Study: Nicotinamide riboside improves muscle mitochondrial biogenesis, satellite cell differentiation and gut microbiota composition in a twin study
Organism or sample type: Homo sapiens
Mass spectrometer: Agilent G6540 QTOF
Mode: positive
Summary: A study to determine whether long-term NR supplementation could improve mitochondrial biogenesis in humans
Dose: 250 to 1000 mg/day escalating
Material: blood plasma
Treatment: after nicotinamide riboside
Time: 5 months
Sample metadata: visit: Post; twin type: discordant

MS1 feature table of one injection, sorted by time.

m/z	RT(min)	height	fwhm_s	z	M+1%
746.561	11.55	4.6e2	7	-	-
179.129	11.55	4.3e2	5	-	-
392.291	11.56	5.2e2	18	-	-
352.322	11.56	4.9e2	8	-	-
566.567	11.56	4.4e2	7	-	-
700.626	11.56	4.4e2	9	-	-
227.208	11.56	3.9e2	4	-	-
676.679	11.57	6.2e2	28	-	-
251.187	11.57	5.6e2	4	-	-
356.079	11.57	4.9e2	11	-	-
407.341	11.57	4.0e2	6	-	-
322.285	11.58	9.3e2	34	-	-
131.161	11.58	7.4e2	4	-	-
211.142	11.58	4.4e2	4	-	-
147.056	11.58	4.2e2	5	-	-
133.104	11.59	5.0e2	12	-	-
157.134	11.60	7.9e2	5	-	-
138.100	11.60	5.5e2	9	-	-
111.055	11.60	5.3e2	35	-	-
629.502	11.60	4.9e2	12	-	-
133.084	11.60	4.7e2	8	-	-
703.536	11.60	4.2e2	5	-	-
266.223	11.61	1.1e3	9	-	-
263.081	11.61	4.0e2	4	-	-
138.055	11.61	3.9e2	8	-	-
367.375	11.61	3.9e2	7	-	-
176.143	11.62	8.0e2	9	-	-
354.337	11.62	6.8e2	21	-	-
484.401	11.62	5.5e2	6	-	-
182.137	11.62	5.0e2	7	-	-
258.208	11.62	4.5e2	14	-	-
197.128	11.62	4.0e2	5	-	-
572.454	11.62	3.9e2	11	-	-
213.143	11.63	7.0e2	10	-	-
396.333	11.63	4.6e2	7	-	-
125.070	11.63	4.4e2	4	-	-
149.023	11.63	4.4e2	13	-	-
305.269	11.63	4.1e2	5	-	-
182.984	11.63	3.8e2	6	-	-
319.284	11.64	7.0e2	27	-	-
